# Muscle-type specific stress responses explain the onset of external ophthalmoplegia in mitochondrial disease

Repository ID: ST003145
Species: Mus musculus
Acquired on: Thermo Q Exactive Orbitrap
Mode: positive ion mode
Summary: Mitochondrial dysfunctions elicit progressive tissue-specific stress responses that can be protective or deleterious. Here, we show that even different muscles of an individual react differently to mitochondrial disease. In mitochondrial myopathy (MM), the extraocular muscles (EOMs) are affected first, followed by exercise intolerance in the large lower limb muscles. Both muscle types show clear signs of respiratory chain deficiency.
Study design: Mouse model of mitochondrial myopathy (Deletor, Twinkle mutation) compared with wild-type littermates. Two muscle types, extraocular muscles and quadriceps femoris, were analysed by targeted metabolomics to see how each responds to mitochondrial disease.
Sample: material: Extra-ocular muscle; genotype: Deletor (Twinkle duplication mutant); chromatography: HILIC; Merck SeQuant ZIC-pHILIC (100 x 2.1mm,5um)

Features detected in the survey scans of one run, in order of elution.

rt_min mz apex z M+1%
3.26 59.061 9.8e5 - -
3.26 112.087 5.5e5 - -
3.26 158.154 5.2e5 - -
3.26 212.118 1.6e5 - -
3.26 139.050 1.5e5 - -
3.26 118.082 1.4e5 - -
3.26 120.091 1.1e5 - -
3.26 101.060 1.1e5 - -
3.26 441.332 1.0e5 - -
3.26 115.123 9.7e4 - -
3.26 187.133 8.9e4 - -
3.28 242.100 1.8e5 - -
3.28 140.143 1.5e5 - -
3.28 192.087 1.2e5 - -
3.28 316.285 1.1e5 - -
3.28 118.123 1.1e5 - -
3.28 330.300 9.8e4 - -
3.28 87.080 9.6e4 - -
3.28 195.138 9.4e4 - -
3.32 97.991 1.5e5 - -
3.32 192.133 1.2e5 - -
3.32 229.143 9.8e4 - -
3.32 319.195 9.4e4 - -
3.36 211.152 1.5e5 - -
3.36 205.126 1.3e5 - -
3.36 334.186 1.2e5 - -
3.36 245.138 1.1e5 - -
3.36 174.185 9.1e4 - -
3.37 284.197 1.0e5 - -
3.37 188.100 9.1e4 - -
3.37 276.180 8.9e4 - -
3.39 58.065 2.3e5 - -
3.39 89.071 1.5e5 - -
3.39 224.057 1.1e5 - -
3.39 210.185 9.5e4 - -
3.39 336.201 9.2e4 - -
3.41 303.120 1.2e5 - -
3.43 218.197 2.2e5 - -
3.43 212.128 9.6e4 - -
3.45 212.059 1.3e5 - -
3.47 181.017 1.3e5 - -
3.47 257.186 1.0e5 - -
3.47 227.212 1.0e5 - -
3.49 219.209 3.2e5 - -
3.49 312.201 1.5e5 - -
3.49 403.217 1.2e5 - -
3.51 378.071 2.7e5 - -
3.51 161.117 1.1e5 - -
3.53 123.050 4.7e5 - -
3.53 327.008 4.4e5 - -
3.53 255.065 1.9e5 - -
3.53 123.049 1.8e5 - -
3.53 127.087 9.0e4 - -
3.55 201.109 6.6e5 - -
3.55 218.222 6.3e5 - -
3.55 200.201 2.7e5 - -
3.55 297.154 1.2e5 - -
3.55 98.984 9.8e4 - -
3.55 137.060 8.9e4 - -
3.55 187.144 8.7e4 - -
3.57 181.035 1.3e5 - -
3.59 218.203 5.6e5 - -
3.59 117.102 1.4e5 - -
3.59 118.091 1.1e5 - -
3.61 90.055 6.5e5 - -
3.61 329.005 3.7e5 - -
3.61 419.315 1.6e5 - -
3.61 237.170 9.9e4 - -
3.61 95.024 9.8e4 - -
3.63 104.071 2.0e6 - -
3.63 69.045 1.2e6 - -
3.63 123.060 6.5e5 1 9
3.63 303.074 4.8e5 - -
3.63 246.219 1.8e5 - -
3.63 328.152 1.6e5 - -
3.63 67.029 1.4e5 - -
3.63 265.069 1.0e5 - -
3.63 98.060 8.8e4 - -
3.65 82.053 1.6e6 - -
3.65 195.076 2.8e5 - -
3.65 147.076 9.2e4 - -
3.67 123.051 5.4e5 - -
3.67 243.088 4.2e5 - -
3.67 149.023 1.6e5 - -
3.67 106.029 9.2e4 - -
3.69 75.100 3.0e5 - -
3.69 149.081 2.0e5 - -
3.73 196.170 8.0e5 - -
3.73 136.039 1.2e5 - -
3.73 123.068 1.2e5 - -
3.73 163.075 9.6e4 - -
3.73 166.050 8.9e4 - -
3.75 123.061 3.0e5 - -
3.75 300.180 1.1e5 - -
3.76 123.043 1.1e5 - -
3.76 332.185 1.0e5 - -
3.76 239.128 9.2e4 - -
3.76 388.342 9.0e4 - -
3.78 228.232 1.0e5 - -
3.78 115.070 8.9e4 - -
3.80 245.100 2.3e5 - -
3.80 331.002 1.4e5 - -
3.80 79.042 1.3e5 - -
3.80 174.022 1.1e5 - -
3.82 198.185 2.6e5 - -
3.82 246.218 1.6e5 - -
3.82 62.060 1.3e5 - -
3.82 235.154 9.4e4 - -
3.84 221.170 1.5e6 - -
3.84 204.196 2.0e5 - -
3.84 123.020 1.6e5 - -
3.84 197.173 1.4e5 - -
3.84 202.200 1.0e5 - -
3.84 123.080 9.1e4 - -
3.86 229.071 1.2e5 - -
3.86 180.159 9.0e4 - -
3.88 82.053 1.5e6 - -
3.88 96.044 6.1e5 - -
3.88 204.187 3.2e5 - -
3.88 309.227 1.0e5 - -
3.88 316.175 9.7e4 - -
3.90 123.059 5.7e5 - -
3.90 186.058 1.3e5 - -
3.90 400.244 1.2e5 - -
3.90 123.065 1.1e5 - -
3.90 247.204 9.8e4 - -
3.92 249.063 3.2e5 - -
3.92 371.315 1.1e5 - -
3.94 131.090 1.5e5 - -
3.94 124.097 1.1e5 - -
3.96 69.029 8.8e4 - -
3.98 238.120 1.0e5 - -
3.98 290.160 9.1e4 - -
4.00 313.176 1.9e5 - -
4.00 69.048 1.7e5 - -
4.00 145.097 1.5e5 - -
4.00 189.149 1.2e5 - -
4.00 131.162 1.0e5 - -
4.00 69.060 9.9e4 - -
4.02 62.060 2.0e5 - -
4.02 64.016 1.8e5 - -
4.02 330.300 1.5e5 - -
4.02 69.048 1.0e5 - -
4.02 69.060 9.1e4 - -
4.04 70.048 1.3e6 - -
4.04 144.982 9.3e5 - -
4.04 244.263 6.1e5 - -
4.04 138.128 4.3e5 - -
4.04 69.047 2.6e5 - -
4.04 119.060 1.3e5 - -
4.04 222.170 1.0e5 - -
4.04 262.144 9.4e4 - -
4.06 104.107 4.7e5 - -
4.06 146.980 4.4e5 - -
4.06 345.238 3.7e5 - -
4.06 404.242 2.3e5 - -
4.06 193.134 1.9e5 - -
4.10 239.139 1.5e6 - -
4.10 402.212 5.6e5 - -
4.10 124.087 4.7e5 - -
4.12 253.128 2.1e6 - -
4.12 310.177 1.9e6 - -
4.12 260.185 1.4e6 - -
4.12 229.155 1.3e6 - -
4.12 223.118 1.3e6 - -
4.12 157.097 1.2e6 - -
4.12 511.350 1.2e6 - -
4.12 190.107 1.2e6 - -
4.12 124.052 1.1e6 - -
4.12 358.206 1.0e6 - -
4.12 189.124 9.7e5 - -
4.12 531.295 9.7e5 - -
4.12 439.329 8.6e5 - -
4.12 215.139 8.2e5 - -
4.12 297.154 7.0e5 - -
4.12 125.071 4.2e5 - -
4.12 148.043 3.7e5 - -
4.12 154.050 3.2e5 - -
4.12 59.049 3.0e5 - -
4.12 138.091 2.8e5 - -
4.14 186.149 2.0e6 - -
4.14 153.066 1.2e6 - -
4.14 57.070 1.1e6 - -
4.14 201.874 9.4e5 - -
4.14 182.154 7.7e5 - -
4.14 146.117 7.2e5 - -
4.14 201.952 7.2e5 - -
4.14 80.049 6.7e5 - -
4.14 62.059 5.5e5 - -
4.14 57.069 4.6e5 - -
4.14 84.080 3.4e5 - -
4.15 319.259 8.6e5 - -
4.15 131.081 6.7e5 - -
4.15 58.065 6.5e5 - -
4.15 202.409 6.0e5 - -
4.17 226.129 1.2e6 - -
4.17 385.226 6.4e5 - -
4.17 219.134 6.0e5 - -
4.17 58.065 3.5e5 - -
4.17 124.076 3.2e5 - -
4.19 139.050 6.7e5 - -
4.19 198.112 3.7e5 - -
4.23 101.071 9.0e5 - -
4.23 159.076 2.2e5 - -
4.23 176.139 1.9e5 - -
4.23 173.991 1.8e5 - -
4.25 148.133 7.1e5 - -
4.25 202.198 6.5e5 - -
4.25 202.203 3.8e5 - -
4.25 421.229 3.5e5 - -
4.25 277.103 3.4e5 - -
4.25 118.123 2.3e5 - -
4.25 202.140 1.5e5 - -
4.27 153.066 1.5e6 - -
4.27 199.073 1.3e6 - -
4.27 202.155 2.9e5 - -
4.27 131.090 2.0e5 - -
4.29 97.076 2.8e5 - -
4.29 212.149 1.8e5 - -
4.29 194.139 1.1e5 - -
4.31 73.040 3.3e5 - -
4.31 157.086 3.1e5 - -
4.31 168.066 2.7e5 - -
4.31 316.212 2.5e5 - -
4.31 244.263 2.4e5 - -
4.31 149.071 2.4e5 - -
4.31 80.049 1.6e5 - -
4.31 192.123 1.6e5 - -
4.31 160.108 1.4e5 - -
4.33 169.061 1.2e6 - -
4.33 59.061 7.5e5 - -
4.33 407.206 7.2e5 - -
4.33 139.075 6.5e5 - -
4.33 140.082 6.1e5 - -
4.33 126.055 5.2e5 - -
4.33 128.107 4.9e5 - -
4.33 187.108 4.2e5 - -
4.33 151.097 3.7e5 - -
4.33 86.060 3.6e5 - -
4.33 166.107 3.6e5 - -
4.33 58.065 3.1e5 - -
4.33 170.092 2.7e5 - -
4.33 124.052 2.5e5 - -
4.33 167.074 2.5e5 - -
4.33 277.176 2.2e5 - -
4.33 143.082 2.0e5 - -
4.33 183.042 1.9e5 - -
4.33 361.196 1.8e5 - -
4.33 175.096 1.7e5 - -
4.33 203.102 1.6e5 - -
4.33 138.055 1.2e5 - -
4.33 140.107 1.1e5 - -
4.33 260.149 9.7e4 - -
4.35 275.196 6.0e5 - -
4.35 123.051 3.2e5 - -
4.35 114.091 3.0e5 - -
4.35 168.102 2.5e5 - -
4.35 318.191 2.2e5 - -
4.35 176.092 2.1e5 - -
4.35 168.123 2.0e5 - -
4.35 138.091 1.9e5 - -
4.35 298.097 1.4e5 - -
4.35 84.044 1.1e5 - -
4.37 82.053 1.6e6 - -
4.37 116.107 9.1e5 - -
4.37 72.081 3.2e5 - -
4.37 90.091 2.0e5 - -
4.37 216.123 1.6e5 - -
4.37 187.096 1.6e5 - -
4.37 278.159 1.6e5 - -
4.37 95.024 1.3e5 - -
4.37 100.039 9.9e4 - -
4.37 366.167 9.8e4 - -
4.37 149.081 9.8e4 - -
4.37 136.039 9.1e4 - -
4.37 99.055 9.0e4 - -
4.39 337.149 1.4e6 - -
4.39 106.086 1.3e6 - -
4.39 372.186 1.2e6 1 17
4.39 88.076 1.2e6 - -
4.39 116.071 1.1e6 1 8
4.39 393.115 7.3e5 1 19
4.39 152.071 2.9e5 - -
4.39 193.134 2.0e5 - -
4.39 179.091 1.5e5 - -
4.39 206.081 1.4e5 - -
4.39 156.063 1.3e5 - -
4.39 241.143 1.1e5 - -
4.39 257.149 9.5e4 - -
4.41 355.160 1.9e6 1 15
4.41 377.142 8.8e5 1 14
4.41 219.086 4.2e5 - -
4.41 458.223 3.9e5 - -
4.41 138.066 3.8e5 - -
4.41 196.118 3.4e5 - -
4.41 262.145 2.1e5 - -
4.41 472.202 1.6e5 - -
4.41 203.139 1.6e5 - -
4.41 283.042 1.3e5 - -
4.41 199.108 1.3e5 - -
4.41 244.190 1.1e5 - -
4.41 246.145 9.9e4 - -
4.41 195.138 9.3e4 - -
4.43 212.103 2.7e5 - -
4.43 204.123 2.2e5 - -
4.43 123.060 1.8e5 - -
4.43 118.091 1.3e5 - -
4.43 266.176 1.1e5 - -
4.43 70.065 1.1e5 - -
4.43 121.051 1.0e5 - -
4.45 195.123 8.0e5 - -
4.45 338.152 2.0e5 - -
4.45 131.070 1.5e5 - -
4.45 120.090 1.2e5 - -
4.45 171.100 9.5e4 - -
4.47 134.060 1.5e6 1 10
4.47 147.076 7.1e5 - -
4.47 158.081 4.7e5 - -
4.47 217.118 3.4e5 - -
4.47 200.128 3.3e5 - -
4.47 403.237 2.6e5 - -
4.47 160.076 2.1e5 - -
4.47 151.061 1.9e5 - -
4.47 270.315 1.5e5 - -
4.47 215.103 1.4e5 - -
4.47 172.169 1.0e5 - -
4.47 148.043 9.4e4 - -
4.47 192.123 9.3e4 - -
4.48 203.178 3.5e5 - -
4.48 117.066 2.8e5 - -
4.48 128.071 1.9e5 - -
4.48 222.170 1.4e5 - -
4.48 327.122 1.4e5 - -
4.48 136.076 1.1e5 - -
4.50 74.060 6.4e5 - -
4.50 332.331 3.1e5 - -
4.50 338.342 2.6e5 - -
4.50 252.109 1.6e5 - -
4.50 217.106 1.6e5 - -
4.50 72.044 1.2e5 - -
4.50 304.175 1.1e5 - -
4.52 274.187 1.5e5 - -
4.52 221.153 1.2e5 - -
4.52 199.097 1.1e5 - -
4.54 202.122 1.6e6 - -
4.54 244.154 8.5e5 1 12
4.54 241.203 5.0e5 - -
4.54 162.076 4.7e5 - -
4.54 178.107 2.7e5 - -
4.54 181.053 2.7e5 - -
4.54 214.155 2.0e5 - -
4.54 220.102 1.5e5 - -
4.54 224.092 1.3e5 - -
4.54 145.050 1.2e5 - -
4.54 111.055 1.2e5 - -
4.54 253.118 9.8e4 - -
4.54 188.164 9.7e4 - -
4.56 249.144 4.4e5 - -
4.58 59.061 7.5e5 - -
4.58 311.127 3.1e5 - -
4.58 416.212 2.2e5 - -
4.58 202.168 1.7e5 - -
4.58 92.016 1.7e5 - -
4.58 333.109 9.2e4 - -
4.60 266.139 2.3e5 - -
4.62 187.054 9.4e4 - -
4.62 102.055 8.9e4 - -
4.64 75.055 4.8e5 - -
4.64 211.119 1.2e5 - -
4.66 250.051 3.8e5 - -
4.66 113.071 1.0e5 - -
4.66 118.082 9.6e4 - -
4.68 239.139 1.9e6 - -
4.68 194.085 1.7e6 - -
4.68 258.074 1.5e6 1 8
4.68 241.203 1.4e6 - -
4.68 160.133 1.4e6 - -
4.68 134.027 1.3e6 - -
4.68 130.159 1.2e6 - -
4.68 144.982 8.4e5 - -
4.68 214.091 7.4e5 - -
4.68 200.164 7.2e5 - -
4.68 158.154 6.9e5 - -
4.68 320.243 6.8e5 1 19
4.68 90.055 6.7e5 - -
4.68 130.123 4.5e5 - -
4.68 221.116 4.2e5 - -
4.68 172.116 3.9e5 - -
4.68 198.185 3.7e5 - -
4.68 172.097 3.6e5 - -
4.68 204.187 3.3e5 - -
4.68 217.107 3.3e5 - -
4.68 205.143 3.1e5 - -
4.68 228.196 3.0e5 - -
4.68 236.113 2.7e5 - -
4.68 180.102 2.7e5 - -
4.68 234.133 2.5e5 - -
4.68 195.077 2.5e5 - -
4.68 196.170 2.3e5 - -
4.68 98.024 2.2e5 - -
